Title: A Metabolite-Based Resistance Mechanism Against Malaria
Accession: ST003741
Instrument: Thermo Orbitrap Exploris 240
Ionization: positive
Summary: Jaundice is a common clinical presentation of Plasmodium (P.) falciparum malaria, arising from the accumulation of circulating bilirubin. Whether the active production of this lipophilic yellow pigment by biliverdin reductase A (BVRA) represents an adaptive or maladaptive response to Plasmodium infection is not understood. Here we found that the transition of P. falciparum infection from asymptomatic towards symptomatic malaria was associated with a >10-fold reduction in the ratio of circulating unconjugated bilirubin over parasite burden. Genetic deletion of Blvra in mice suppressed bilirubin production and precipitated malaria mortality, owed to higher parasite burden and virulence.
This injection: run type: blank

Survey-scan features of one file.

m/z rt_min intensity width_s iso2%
394.352 0.75 5.3e5 6 -
337.200 0.75 5.2e5 5 -
685.576 0.75 4.8e5 5 -
482.404 0.75 4.5e5 5 -
438.378 0.75 4.1e5 6 -
704.582 0.75 3.9e5 5 -
319.284 0.75 3.9e5 5 -
518.310 0.75 3.6e5 5 -
690.531 0.75 3.5e5 5 -
374.306 0.75 3.4e5 5 -
526.430 0.75 3.4e5 6 -
707.501 0.75 3.3e5 5 -
424.362 0.75 3.3e5 6 -
380.336 0.75 3.1e5 6 -
468.388 0.75 2.9e5 6 -
713.607 0.75 2.8e5 5 -
355.283 0.75 2.7e5 5 -
732.614 0.75 2.4e5 5 -
282.279 0.75 2.4e5 5 -
512.415 0.75 2.4e5 6 -
348.310 0.75 2.4e5 5 -
364.341 0.75 2.3e5 6 -
408.367 0.75 2.2e5 5 -
452.394 0.75 2.2e5 6 -
735.533 0.75 2.1e5 4 -
64.016 0.75 2.0e5 7 -
570.456 0.75 2.0e5 6 -
556.441 0.75 1.9e5 6 -
713.583 0.75 1.9e5 5 -
496.420 0.75 1.8e5 6 -
727.599 0.75 1.8e5 4 -
331.284 0.75 1.8e5 5 -
718.562 0.75 1.7e5 4 -
709.538 0.75 1.7e5 5 -
267.171 0.75 1.6e5 5 -
322.294 0.75 1.6e5 5 -
614.482 0.75 1.4e5 6 -
189.112 0.75 1.4e5 5 -
467.278 0.75 1.4e5 5 -
600.467 0.75 1.4e5 5 -
703.586 0.75 1.3e5 3 -
501.283 0.75 1.3e5 5 -
402.337 0.75 1.3e5 5 -
364.305 0.75 1.1e5 5 -
540.445 0.75 1.1e5 6 -
584.472 0.75 1.1e5 5 -
527.335 0.75 1.1e5 5 -
523.265 0.75 1.1e5 4 -
60.044 0.77 8.9e5 9 -
395.276 0.77 4.4e5 5 -
390.321 0.77 3.9e5 5 -
300.289 0.77 2.8e5 5 -
658.541 0.77 2.7e5 5 -
272.258 0.77 2.3e5 5 -
419.240 0.77 2.1e5 5 -
249.169 0.77 2.0e5 5 -
373.294 0.77 2.0e5 5 -
397.258 0.77 2.0e5 5 -
663.496 0.77 1.9e5 5 -
308.279 0.77 1.9e5 5 -
500.378 0.77 1.8e5 5 -
296.258 0.77 1.7e5 5 -
280.263 0.77 1.6e5 5 -
298.273 0.77 1.1e5 6 -
305.268 0.77 1.1e5 5 -
576.352 0.77 1.1e5 5 -
455.333 0.77 1.1e5 5 -
554.549 0.79 1.3e7 5 7
526.518 0.79 7.9e6 5 6
548.466 0.79 3.5e6 5 6
582.580 0.79 3.2e6 5 8
564.461 0.79 7.7e5 5 -
316.284 0.79 7.2e5 5 -
470.456 0.79 6.5e5 6 -
498.487 0.79 4.7e5 6 -
427.302 0.79 4.0e5 5 -
576.497 0.79 3.2e5 5 -
422.347 0.79 2.0e5 5 -
540.425 0.79 1.6e5 6 -
294.227 0.79 1.4e5 6 -
546.341 0.79 1.3e5 5 -
60.941 0.79 1.3e5 5 -
278.247 0.79 1.2e5 4 -
64.732 0.79 1.1e5 5 -
592.492 0.79 1.1e5 6 -
414.284 0.79 1.1e5 5 -
404.206 0.80 5.2e5 6 -
442.424 0.80 3.8e5 6 -
387.179 0.80 3.2e5 5 -
342.372 0.80 2.7e5 5 -
442.336 0.80 2.4e5 6 -
356.388 0.80 1.5e5 5 -
442.315 0.80 1.2e5 6 -
298.346 0.82 1.6e6 5 -
328.357 0.82 9.3e5 5 -
414.393 0.82 8.8e5 5 -
432.237 0.82 5.0e5 5 -
384.295 0.82 3.4e5 6 -
372.346 0.82 2.9e5 6 -
434.362 0.82 1.8e5 6 -
386.362 0.82 1.5e5 5 -
400.377 0.82 1.1e5 5 -
98.096 0.83 6.1e6 4 -
80.049 0.83 5.7e5 9 -
430.370 0.83 3.0e5 5 -
314.341 0.83 2.1e5 6 -
207.159 0.83 1.7e5 3 -
326.253 0.83 1.4e5 6 -
300.325 0.85 2.5e6 6 2
74.096 0.85 1.4e6 8 -
298.310 0.85 6.0e5 6 -
309.226 0.85 4.0e5 5 -
358.331 0.85 3.8e5 6 -
256.299 0.85 3.4e5 5 -
82.065 0.85 2.6e5 7 -
306.255 0.85 2.4e5 6 41
244.190 0.85 1.2e5 5 -
116.107 0.85 1.1e5 11 -
226.180 0.85 1.1e5 5 -
98.096 0.86 5.5e6 6 -
270.279 0.86 1.9e6 5 -
251.185 0.86 1.1e6 4 -
330.300 0.86 1.1e6 6 -
242.284 0.86 9.3e5 5 -
330.336 0.86 2.4e5 5 -
325.247 0.86 1.2e5 3 -
294.279 0.86 1.1e5 5 -
314.305 0.88 2.8e6 5 23
286.310 0.88 1.2e6 5 -
344.351 0.88 8.3e5 6 -
228.268 0.88 4.6e5 6 -
286.273 0.89 5.3e6 4 15
214.252 0.89 4.4e6 4 -
360.346 0.89 3.4e6 4 -
258.279 0.89 1.2e6 5 -
60.044 0.89 7.3e5 7 -
230.247 0.89 4.5e5 4 -
402.356 0.89 3.1e5 4 -
342.211 0.89 2.2e5 4 -
254.159 0.89 1.4e5 6 -
316.320 0.91 2.7e8 4 2
272.294 0.91 7.2e6 4 -
332.315 0.91 4.1e6 4 -
639.618 0.91 2.7e6 4 -
360.327 0.91 1.8e6 5 -
79.081 0.91 5.3e5 4 -
298.185 0.91 4.6e5 4 -
359.331 0.91 4.5e5 5 72
317.311 0.91 3.6e5 5 -
270.190 0.91 2.0e5 4 -
79.080 0.91 1.9e5 5 -
74.059 0.91 1.6e5 5 -
71.084 0.91 1.3e5 4 -
288.289 0.92 2.5e8 4 1
300.201 0.92 1.7e7 3 -
244.263 0.92 1.3e7 4 -
239.148 0.92 1.1e7 3 -
344.227 0.92 7.2e6 3 -
283.175 0.92 5.2e6 3 -
611.587 0.92 4.9e6 3 -
256.175 0.92 4.5e6 3 -
388.253 0.92 2.2e6 3 -
529.398 0.92 1.4e6 3 -
131.162 0.92 1.4e6 5 -
432.279 0.92 1.4e6 4 -
332.296 0.92 1.3e6 5 -
476.305 0.92 1.1e6 5 -
304.284 0.92 1.0e6 4 -
317.319 0.92 7.8e5 5 -
228.232 0.92 6.6e5 5 -
520.331 0.92 5.8e5 3 -
564.358 0.92 5.6e5 3 -
284.206 0.92 5.0e5 5 -
608.383 0.92 4.7e5 3 -
302.268 0.92 3.2e5 3 -
282.191 0.92 3.2e5 5 -
331.301 0.92 3.0e5 7 -
328.232 0.92 2.9e5 4 -
72.072 0.92 1.7e5 5 -
202.180 0.92 1.7e5 12 -
139.123 0.92 1.2e5 8 -
111.020 0.92 1.1e5 6 -
195.122 0.94 5.7e6 4 -
114.091 0.94 1.5e6 9 -
217.104 0.94 4.4e5 6 -
102.127 0.94 2.8e5 9 -
167.012 0.94 2.2e5 5 -
122.096 0.94 2.0e5 6 -
125.107 0.94 2.0e5 6 -
125.986 0.94 1.6e5 5 -
139.988 0.94 1.6e5 8 -
223.988 0.94 1.6e5 9 -
182.985 0.94 1.3e5 7 -
149.952 0.94 1.2e5 3 -
184.985 0.95 1.4e6 8 43
111.091 0.95 9.7e5 5 -
76.039 0.95 5.8e5 41 -
144.957 0.95 2.9e5 8 -
302.196 0.95 1.8e5 10 -
194.117 0.97 7.1e5 7 -
240.180 0.97 6.0e5 7 -
102.127 0.97 3.4e5 8 -
118.086 0.97 2.7e5 18 -
100.112 0.97 2.3e5 10 -
113.107 0.97 1.7e5 30 -
97.076 0.98 2.7e5 12 -
90.091 0.98 1.3e5 15 -
151.096 1.00 2.6e5 12 -
173.078 1.00 2.0e5 7 -
243.182 1.02 1.1e5 8 -
80.049 1.03 4.2e5 12 -
132.102 1.03 1.9e5 14 -
98.071 1.08 2.9e5 4 -
85.076 1.14 1.5e5 7 -
375.321 1.19 2.0e5 21 -
85.076 1.23 2.7e6 4 -
128.118 1.23 1.5e5 6 -
75.100 1.23 1.1e5 38 -
74.096 1.28 2.2e6 7 -
709.513 1.28 1.2e5 26 -
74.060 1.29 8.4e5 4 -
131.081 1.29 5.2e5 5 -
101.071 1.29 5.0e5 9 -
86.079 1.29 2.1e5 5 -
128.118 1.29 1.9e5 6 -
87.091 1.29 1.5e5 4 -
113.071 1.31 3.9e5 14 -
305.303 1.36 3.0e5 300 -
708.510 1.37 2.4e5 26 -
85.076 1.39 2.0e6 5 -
332.330 1.40 3.0e6 344 -
304.299 1.40 1.3e6 344 -
344.227 1.40 3.6e5 6 -
328.232 1.40 2.4e5 6 -
144.982 1.40 2.3e5 18 -
388.253 1.40 2.0e5 10 -
287.080 1.40 1.4e5 287 -
432.279 1.40 1.1e5 14 -
300.201 1.42 1.3e6 6 -
283.175 1.42 4.1e5 6 -
146.980 1.42 1.3e5 17 -
288.289 1.43 6.1e6 4 1
316.320 1.43 5.5e6 4 2
239.148 1.43 2.5e6 5 -
98.071 1.43 1.0e6 14 -
256.175 1.43 9.6e5 5 -
284.206 1.43 9.3e5 5 -
124.087 1.43 6.1e5 10 -
83.060 1.43 4.5e5 102 -
244.263 1.43 4.1e5 5 -
81.045 1.43 3.8e5 9 -
131.162 1.43 3.2e5 4 -
272.294 1.43 3.0e5 4 -
167.154 1.43 2.2e5 4 -
170.117 1.43 2.2e5 11 -
99.055 1.43 1.8e5 9 -
188.128 1.43 1.6e5 4 -
182.985 1.45 2.0e5 14 -
195.122 1.46 2.4e6 5 1
240.180 1.46 1.0e6 5 -
284.187 1.46 1.4e5 5 -
212.149 1.48 1.4e5 5 -
110.071 1.49 3.0e5 11 -
129.066 1.49 1.5e5 13 -
140.082 1.49 1.3e5 21 -
85.076 1.51 2.9e6 4 -
76.039 1.54 4.8e5 28 -
186.221 1.54 3.0e5 7 -
90.055 1.54 1.8e5 463 -
341.243 1.54 1.1e5 6 -
128.118 1.56 6.4e5 10 -
87.091 1.56 4.1e5 5 -
126.102 1.56 2.2e5 5 -
112.087 1.56 1.3e5 4 -
153.113 1.56 1.3e5 8 -
151.096 1.57 5.5e5 4 -
529.398 1.57 4.2e5 4 -
122.096 1.57 3.4e5 3 -
61.048 1.57 3.3e5 166 -
139.123 1.57 3.3e5 4 -
173.078 1.57 3.2e5 4 -
79.021 1.57 2.9e5 4 -
168.123 1.57 2.0e5 3 -
194.117 1.57 1.4e5 10 -
343.295 1.57 1.3e5 3 -
125.107 1.57 1.2e5 4 -
84.081 1.59 3.1e5 30 -
487.351 1.59 1.4e5 4 -
184.985 1.60 3.7e5 90 -
146.154 1.65 1.6e5 5 -
139.050 1.66 3.9e5 5 -
124.087 1.69 3.0e5 4 -
60.044 1.79 6.8e5 5 -
98.071 1.79 6.0e5 4 -
124.087 1.79 3.1e5 4 -
128.118 1.79 2.4e5 5 -
87.091 1.79 2.3e5 4 -
81.044 1.79 1.5e5 4 -
126.102 1.79 1.2e5 4 -
113.071 1.79 1.1e5 4 -
85.076 1.82 7.5e5 5 -
124.087 1.87 1.8e5 7 -
85.076 1.88 1.4e6 6 -
172.133 1.90 1.6e5 297 -
60.044 1.91 6.8e5 10 -
76.039 1.93 3.5e5 62 -
74.096 1.96 7.0e5 5 -
258.170 1.99 6.4e5 8 -
87.091 1.99 1.8e5 5 -
128.118 1.99 1.8e5 8 -
85.076 2.01 1.4e6 5 -
124.087 2.01 1.6e5 6 -
131.081 2.01 1.4e5 5 -
97.076 2.05 1.5e5 27 -
273.138 2.05 1.1e5 236 -
194.117 2.07 1.8e5 79 -
60.044 2.08 6.8e5 6 -
302.196 2.11 1.1e6 8 1
171.149 2.13 2.6e5 65 -
85.076 2.14 1.0e6 4 -
60.044 2.25 7.7e5 3 -
74.096 2.25 7.6e5 10 -
98.071 2.25 4.9e5 7 -
124.087 2.25 2.9e5 7 -
131.081 2.25 2.2e5 4 -
128.118 2.25 2.0e5 7 -
87.091 2.25 1.8e5 4 -
110.071 2.25 1.8e5 4 -
81.045 2.25 1.5e5 4 -
126.102 2.25 1.1e5 4 -
118.122 2.35 2.6e5 5 -
60.044 2.38 7.3e5 10 -
118.122 2.41 4.8e5 4 -
98.071 2.41 2.3e5 6 -
124.087 2.41 1.3e5 4 -
87.091 2.41 1.1e5 4 -
192.159 2.42 1.5e5 15 -
74.096 2.44 1.1e6 10 -
74.096 2.48 1.2e6 6 -
60.044 2.48 7.6e5 7 -
118.122 2.52 1.1e6 6 -
87.091 2.52 2.1e5 4 -
131.081 2.53 1.8e5 4 -
124.087 2.53 1.5e5 4 -
74.096 2.56 9.4e5 6 -
118.122 2.58 2.1e6 6 -
60.044 2.61 7.5e5 6 -
118.122 2.62 2.0e6 8 -
85.076 2.68 1.2e6 6 -
158.154 2.71 1.8e5 18 -
134.117 2.76 1.6e6 13 -
85.076 2.76 1.3e6 3 -
60.044 2.76 7.8e5 14 -
98.071 2.76 3.7e5 4 -
124.087 2.76 1.9e5 4 -
131.081 2.76 1.1e5 5 -
81.044 2.76 1.1e5 4 -
87.091 2.78 1.4e5 5 -
85.076 2.82 9.4e5 4 -
74.096 2.82 7.7e5 7 -
185.983 2.82 4.0e5 89 -
128.118 2.87 1.9e5 20 -
87.091 2.87 1.7e5 4 -
60.044 2.92 7.7e5 11 -
203.183 2.92 2.5e5 6 -
76.039 2.93 3.3e5 10 -
85.076 2.95 2.0e6 4 -
83.060 2.95 3.5e5 81 -
124.087 2.95 3.0e5 4 -
131.081 2.95 2.0e5 4 -
81.044 2.95 1.3e5 4 -
87.091 2.95 1.3e5 4 -
113.071 2.95 1.1e5 4 -
194.117 3.01 1.5e5 7 -
202.180 3.04 3.4e6 17 -
171.149 3.04 2.6e5 51 -
246.187 3.04 1.9e5 17 -
98.071 3.05 2.7e5 4 -
60.044 3.07 7.4e5 6 -
124.087 3.07 2.2e5 6 -
128.118 3.09 2.8e5 5 -
131.081 3.09 2.5e5 4 -
87.091 3.09 2.4e5 4 -
110.071 3.09 1.7e5 5 -
86.079 3.09 1.2e5 5 -
126.102 3.09 1.1e5 5 -
74.096 3.16 7.1e5 3 -
98.071 3.18 3.7e5 5 -
124.087 3.18 1.9e5 4 -
60.044 3.19 6.9e5 12 -
128.118 3.19 1.8e5 7 -
74.096 3.26 7.8e5 4 -
194.117 3.29 1.5e5 16 -
74.096 3.30 8.2e5 12 -
98.071 3.33 3.8e5 4 -
131.081 3.33 3.0e5 4 -
124.087 3.33 2.9e5 4 -
128.118 3.33 2.1e5 4 -
87.091 3.33 1.7e5 6 -
110.071 3.33 1.5e5 4 -
